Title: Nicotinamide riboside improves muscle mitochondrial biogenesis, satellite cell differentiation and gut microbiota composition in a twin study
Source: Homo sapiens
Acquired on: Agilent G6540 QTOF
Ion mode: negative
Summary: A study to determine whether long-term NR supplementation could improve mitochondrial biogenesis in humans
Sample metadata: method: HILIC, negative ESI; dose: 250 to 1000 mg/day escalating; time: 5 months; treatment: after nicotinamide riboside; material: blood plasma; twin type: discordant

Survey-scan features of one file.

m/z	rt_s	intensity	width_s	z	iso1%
1057.005	387	7.6e2	19	-	-
202.995	387	9.1e2	6	-	-
566.995	387	9.1e2	8	-	-
467.001	387	9.0e2	8	-	-
408.994	387	8.7e2	24	-	-
338.991	387	8.3e2	4	-	-
520.997	387	7.9e2	60	-	-
695.001	387	7.7e2	15	-	-
518.999	387	7.7e2	24	-	-
314.990	388	8.3e2	20	-	-
256.990	389	8.9e2	4	-	-
482.995	389	8.8e2	12	-	-
382.995	389	8.1e2	8	-	-
346.997	389	7.9e2	26	-	-
228.992	390	9.4e2	17	-	-
484.995	390	8.4e2	18	-	-
356.998	390	9.4e2	5	-	-
434.997	390	8.1e2	9	-	-
763.002	390	7.9e2	26	-	-
410.994	390	7.8e2	29	-	-
420.998	391	1.0e3	10	-	-
376.991	391	9.6e2	29	-	-
604.997	391	8.0e2	18	-	-
573.000	392	9.7e2	16	-	-
342.998	392	9.1e2	17	-	-
250.994	392	9.3e2	11	-	-
584.997	392	9.0e2	24	-	-
480.992	392	8.6e2	27	-	-
514.997	392	8.4e2	24	-	-
464.997	392	7.7e2	12	-	-
378.992	392	7.6e2	19	-	-
455.003	393	1.0e3	6	-	-
571.007	393	9.7e2	6	-	-
424.997	393	7.9e2	18	-	-
256.986	393	8.5e2	8	-	-
518.994	394	1.0e3	7	-	-
302.989	395	9.8e2	11	-	-
735.000	395	8.7e2	12	-	-
424.988	395	7.9e2	5	-	-
458.994	395	8.1e2	24	-	-
500.991	396	9.0e2	12	-	-
468.996	397	1.1e3	18	-	-
580.996	397	8.3e2	20	-	-
430.995	398	1.0e3	14	-	-
296.998	398	8.6e2	23	-	-
418.997	398	8.1e2	6	-	-
390.998	398	9.7e2	34	-	-
440.996	398	9.6e2	30	-	-
567.000	398	9.0e2	24	-	-
420.989	398	8.3e2	5	-	-
332.997	398	8.2e2	8	-	-
436.994	398	7.6e2	21	-	-
599.001	399	7.9e2	13	-	-
432.996	400	9.4e2	34	-	-
562.999	400	9.3e2	7	-	-
564.993	400	8.3e2	18	-	-
354.986	400	7.7e2	7	-	-
298.995	400	9.5e2	6	-	-
300.992	400	8.7e2	21	-	-
532.999	401	9.0e2	13	-	-
434.991	401	8.6e2	17	-	-
586.998	401	7.7e2	26	-	-
336.988	401	8.6e2	6	-	-
674.993	401	8.2e2	6	-	-
482.993	401	8.0e2	11	-	-
240.992	401	7.9e2	13	-	-
466.996	402	9.3e2	24	-	-
634.999	402	8.1e2	42	-	-
452.994	402	7.8e2	17	-	-
366.993	403	8.7e2	3	-	-
318.985	403	1.0e3	12	-	-
653.002	403	8.4e2	6	-	-
386.994	403	8.0e2	16	-	-
472.998	404	1.1e3	51	-	-
354.996	404	8.2e2	4	-	-
490.995	404	8.0e2	56	-	-
356.995	404	1.2e3	10	-	-
400.989	405	1.0e3	7	-	-
522.999	405	8.3e2	35	-	-
388.989	405	7.7e2	8	-	-
470.989	405	7.6e2	5	-	-
338.995	406	1.0e3	36	-	-
536.994	406	8.9e2	5	-	-
394.995	406	8.3e2	7	-	-
488.996	406	8.2e2	24	-	-
336.995	406	7.9e2	5	-	-
540.994	406	9.3e2	56	-	-
597.000	406	8.3e2	9	-	-
538.998	406	7.7e2	39	-	-
450.991	408	8.9e2	18	-	-
454.997	408	8.6e2	24	-	-
642.991	408	7.7e2	3	-	-
373.003	409	8.0e2	9	-	-
565.000	409	7.9e2	18	-	-
442.999	409	7.7e2	14	-	-
430.992	410	7.6e2	12	-	-
484.995	411	8.7e2	23	-	-
625.002	411	8.4e2	9	-	-
525.000	411	8.2e2	5	-	-
502.995	412	8.4e2	21	-	-
569.005	412	8.3e2	5	-	-
408.991	412	1.2e3	10	-	-
438.999	412	9.8e2	32	-	-
699.000	412	8.0e2	34	-	-
461.000	412	7.6e2	23	-	-
410.994	413	8.0e2	12	-	-
350.993	414	9.7e2	31	-	-
669.001	415	7.6e2	39	-	-
486.999	415	9.5e2	21	-	-
334.996	415	9.4e2	10	-	-
563.000	415	9.4e2	5	-	-
340.999	415	8.7e2	9	-	-
518.993	415	7.9e2	19	-	-
292.989	416	8.1e2	6	-	-
480.996	417	9.2e2	15	-	-
452.996	417	8.9e2	17	-	-
382.997	417	8.5e2	12	-	-
268.055	417	8.3e2	4	-	-
761.002	417	7.7e2	5	-	-
568.990	417	7.6e2	8	-	-
419.000	417	8.7e2	5	-	-
370.995	417	8.7e2	3	-	-
228.992	417	8.6e2	25	-	-
280.985	417	8.6e2	26	-	-
356.997	418	1.1e3	22	-	-
474.992	418	8.6e2	20	-	-
631.002	418	8.0e2	21	-	-
534.992	418	7.7e2	13	-	-
354.989	419	9.8e2	9	-	-
438.993	419	8.3e2	10	-	-
250.995	420	8.9e2	10	-	-
296.997	420	8.5e2	20	-	-
549.003	420	8.3e2	5	-	-
448.998	420	9.1e2	20	-	-
472.999	420	8.7e2	25	-	-
368.996	420	7.6e2	6	-	-
259.001	421	1.1e3	12	-	-
569.003	421	7.6e2	30	-	-
392.994	422	9.4e2	6	-	-
564.998	422	8.5e2	21	-	-
366.989	422	8.1e2	9	-	-
408.997	422	9.9e2	10	-	-
324.993	422	9.5e2	24	-	-
226.994	422	8.1e2	10	-	-
418.993	422	8.0e2	4	-	-
276.993	423	1.1e3	39	-	-
466.997	423	1.0e3	26	-	-
346.995	423	8.5e2	10	-	-
638.996	424	8.5e2	11	-	-
584.997	424	8.0e2	24	-	-
546.995	424	7.7e2	8	-	-
480.994	425	8.8e2	6	-	-
396.993	425	8.0e2	15	-	-
619.002	425	7.9e2	28	-	-
482.999	425	7.8e2	7	-	-
420.999	425	1.0e3	19	-	-
412.986	425	8.1e2	4	-	-
358.995	426	1.1e3	58	-	-
244.986	426	9.8e2	9	-	-
456.997	426	8.5e2	5	-	-
761.010	426	8.0e2	7	-	-
324.994	426	9.8e2	6	-	-
588.996	426	8.5e2	29	-	-
438.997	427	1.0e3	7	-	-
476.994	427	8.0e2	15	-	-
400.994	428	8.7e2	41	-	-
500.997	428	8.4e2	20	-	-
635.004	428	8.1e2	9	-	-
372.995	428	8.5e2	12	-	-
600.999	429	8.7e2	35	-	-
496.998	429	8.1e2	3	-	-
322.995	429	7.8e2	12	-	-
455.002	429	7.7e2	9	-	-
314.990	430	9.6e2	15	-	-
468.995	430	9.0e2	17	-	-
292.986	430	8.2e2	15	-	-
398.999	430	8.0e2	15	-	-
464.997	430	8.0e2	23	-	-
482.989	430	7.9e2	4	-	-
522.999	431	1.1e3	11	-	-
408.992	431	8.7e2	18	-	-
502.993	431	8.6e2	8	-	-
438.992	431	7.7e2	3	-	-
346.996	432	9.2e2	17	-	-
332.996	432	7.8e2	34	-	-
374.992	433	1.1e3	28	-	-
391.000	433	1.1e3	28	-	-
430.992	433	8.3e2	13	-	-
616.997	433	8.5e2	22	-	-
458.992	433	8.3e2	22	-	-
324.991	434	1.0e3	12	-	-
418.995	434	9.0e2	15	-	-
318.985	434	8.8e2	7	-	-
505.001	434	8.4e2	14	-	-
583.002	434	8.2e2	11	-	-
550.994	434	8.9e2	10	-	-
254.989	434	8.8e2	4	-	-
592.996	434	8.0e2	24	-	-
502.998	435	1.0e3	24	-	-
406.995	435	9.4e2	8	-	-
344.993	435	9.0e2	9	-	-
439.002	435	8.3e2	7	-	-
710.997	435	8.0e2	12	-	-
456.989	435	7.9e2	7	-	-
532.999	435	7.9e2	10	-	-
517.000	436	8.4e2	9	-	-
581.003	436	8.0e2	15	-	-
256.986	436	9.0e2	9	-	-
474.997	436	9.0e2	8	-	-
356.998	437	1.0e3	6	-	-
284.997	437	8.8e2	6	-	-
432.993	437	9.6e2	24	-	-
430.999	437	8.6e2	4	-	-
314.993	437	8.2e2	9	-	-
306.995	437	8.2e2	16	-	-
508.991	438	8.6e2	27	-	-
334.998	439	8.1e2	7	-	-
528.999	439	7.9e2	47	-	-
726.998	439	7.9e2	12	-	-
471.000	439	7.7e2	6	-	-
119.036	439	9.2e2	8	-	-
423.002	439	9.1e2	6	-	-
282.999	439	7.7e2	8	-	-
268.987	440	1.1e3	90	-	-
426.990	440	8.5e2	15	-	-
518.995	440	8.3e2	7	-	-
342.988	441	9.3e2	7	-	-
480.999	441	8.6e2	5	-	-
534.992	442	7.9e2	11	-	-
316.993	442	7.9e2	7	-	-
294.986	442	1.2e3	2	-	-
432.997	443	8.4e2	7	-	-
452.999	444	8.9e2	12	-	-
456.995	444	8.8e2	12	-	-
302.987	444	7.8e2	19	-	-
547.005	444	7.7e2	5	-	-
488.996	444	7.7e2	30	-	-
486.995	445	7.9e2	12	-	-
470.995	445	7.8e2	7	-	-
563.000	445	7.6e2	28	-	-
700.999	445	7.6e2	14	-	-
408.993	445	1.0e3	37	-	-
554.996	445	8.3e2	10	-	-
454.997	445	7.9e2	15	-	-
343.996	445	7.7e2	18	-	-
420.994	447	9.4e2	13	-	-
570.998	447	8.2e2	10	-	-
526.997	447	8.2e2	4	-	-
580.999	447	7.8e2	61	-	-
372.993	447	7.7e2	26	-	-
467.000	448	8.8e2	4	-	-
635.002	448	7.6e2	7	-	-
472.997	448	8.3e2	26	-	-
350.993	448	7.9e2	22	-	-
386.990	449	8.8e2	14	-	-
454.992	449	8.0e2	7	-	-
314.989	450	1.0e3	13	-	-
668.996	450	7.9e2	4	-	-
441.000	450	8.6e2	6	-	-
418.992	450	8.5e2	11	-	-
679.003	450	7.7e2	19	-	-
354.990	451	7.9e2	10	-	-
637.001	451	7.7e2	17	-	-
356.998	451	1.0e3	8	-	-
259.000	451	8.4e2	20	-	-
318.982	452	9.4e2	7	-	-
296.998	452	7.9e2	28	-	-
158.979	453	1.2e3	7	-	-
272.961	453	9.3e2	4	-	-
396.997	455	8.2e2	6	-	-
160.842	456	9.9e2	6	-	-
162.839	456	8.8e2	8	-	-
134.865	456	8.2e2	10	-	-
440.996	456	9.0e2	45	-	-
438.995	457	8.1e2	13	-	-
606.997	457	8.0e2	40	-	-
484.996	458	9.6e2	18	-	-
368.986	458	8.1e2	6	-	-
356.993	458	9.5e2	23	-	-
396.992	459	9.8e2	4	-	-
348.994	459	9.2e2	17	-	-
478.995	459	8.3e2	17	-	-
244.990	459	1.1e3	5	-	-
444.993	459	8.6e2	10	-	-
326.991	460	1.2e3	20	-	-
338.996	460	1.0e3	6	-	-
665.001	460	7.8e2	23	-	-
382.996	460	7.7e2	13	-	-
314.991	461	1.1e3	5	-	-
374.990	462	1.1e3	40	-	-
525.001	462	9.6e2	7	-	-
416.996	462	8.5e2	12	-	-
418.997	462	9.0e2	13	-	-
300.993	464	9.8e2	43	-	-
420.989	464	7.7e2	11	-	-
540.993	464	8.2e2	21	-	-
439.000	465	7.7e2	7	-	-
324.994	466	9.0e2	45	-	-
501.000	466	8.2e2	9	-	-
433.002	466	8.0e2	7	-	-
318.984	466	8.0e2	5	-	-
334.995	466	8.7e2	7	-	-
458.991	466	8.5e2	32	-	-
242.991	466	7.9e2	4	-	-
584.996	467	8.5e2	21	-	-
336.993	467	8.2e2	12	-	-
490.998	467	8.6e2	15	-	-
660.999	467	8.1e2	12	-	-
452.994	467	7.8e2	17	-	-
414.999	467	7.7e2	10	-	-
489.003	467	7.6e2	6	-	-
358.997	468	9.9e2	26	-	-
274.994	468	7.6e2	12	-	-
400.995	469	9.1e2	18	-	-
356.997	469	8.8e2	10	-	-
350.992	470	8.9e2	36	-	-
512.994	470	7.7e2	11	-	-
432.999	470	8.3e2	6	-	-
186.104	470	7.9e2	15	-	-
406.994	471	8.5e2	29	-	-
259.000	471	8.4e2	6	-	-
466.998	471	8.2e2	34	-	-
341.000	471	8.1e2	7	-	-
617.001	471	7.9e2	27	-	-
322.997	472	8.0e2	31	-	-
244.986	472	9.4e2	18	-	-
500.994	472	7.7e2	29	-	-
338.996	473	9.5e2	7	-	-
473.002	473	9.0e2	9	-	-
358.992	473	8.6e2	5	-	-
483.000	473	8.3e2	12	-	-
376.989	473	1.0e3	46	-	-
278.990	474	7.9e2	20	-	-
598.996	474	7.8e2	25	-	-
539.000	474	7.8e2	20	-	-
456.991	475	7.8e2	12	-	-
350.988	476	8.6e2	5	-	-
582.993	476	8.3e2	15	-	-
613.000	476	8.1e2	6	-	-
352.991	476	7.8e2	9	-	-
440.989	477	8.3e2	4	-	-
374.988	477	8.1e2	6	-	-
709.000	478	8.9e2	21	-	-
344.985	478	8.7e2	14	-	-
537.002	478	7.7e2	17	-	-
226.997	478	8.7e2	6	-	-
546.988	478	8.6e2	6	-	-
414.992	478	7.8e2	9	-	-
368.998	478	7.6e2	12	-	-
921.012	479	7.8e2	3	-	-
434.990	480	9.4e2	13	-	-
518.995	480	8.1e2	14	-	-
308.997	480	9.1e2	8	-	-
531.004	480	7.8e2	12	-	-
622.999	480	7.7e2	7	-	-
314.991	481	8.9e2	42	-	-
480.993	481	1.0e3	7	-	-
450.996	481	8.0e2	15	-	-
478.997	481	7.9e2	13	-	-
472.996	482	8.9e2	10	-	-
534.997	482	8.5e2	8	-	-
482.992	482	8.2e2	3	-	-
382.998	483	8.9e2	18	-	-
929.009	483	8.3e2	2	-	-
455.000	483	8.2e2	20	-	-
244.988	483	8.1e2	6	-	-
294.987	484	7.9e2	7	-	-
132.868	485	8.1e2	12	-	-
119.036	487	8.5e2	15	-	-
538.832	488	1.1e3	5	-	-
646.999	488	7.8e2	11	-	-
318.983	489	1.0e3	18	-	-
160.842	491	8.8e2	12	-	-
488.995	491	7.9e2	18	-	-
396.992	492	9.7e2	16	-	-
118.992	493	8.2e2	7	-	-
353.000	494	7.8e2	12	-	-
268.986	494	1.1e3	28	-	-
374.991	494	1.1e3	19	-	-
376.988	495	8.9e2	18	-	-
522.997	495	8.7e2	45	-	-
338.993	495	8.0e2	22	-	-
390.999	496	9.3e2	39	-	-
244.987	497	1.0e3	17	-	-
652.996	497	1.0e3	11	-	-
92.007	498	8.0e2	12	-	-
408.992	500	9.2e2	8	-	-
482.996	500	8.4e2	33	-	-
554.995	501	9.9e2	12	-	-
504.999	502	8.7e2	10	-	-
424.990	502	8.5e2	20	-	-
346.995	503	9.1e2	26	-	-
643.006	503	7.7e2	13	-	-
356.994	503	1.0e3	34	-	-
544.995	503	8.8e2	9	-	-
276.992	504	1.1e3	16	-	-
344.983	504	8.5e2	6	-	-
226.994	504	7.6e2	18	-	-
574.998	505	8.2e2	17	-	-
450.995	505	8.2e2	20	-	-
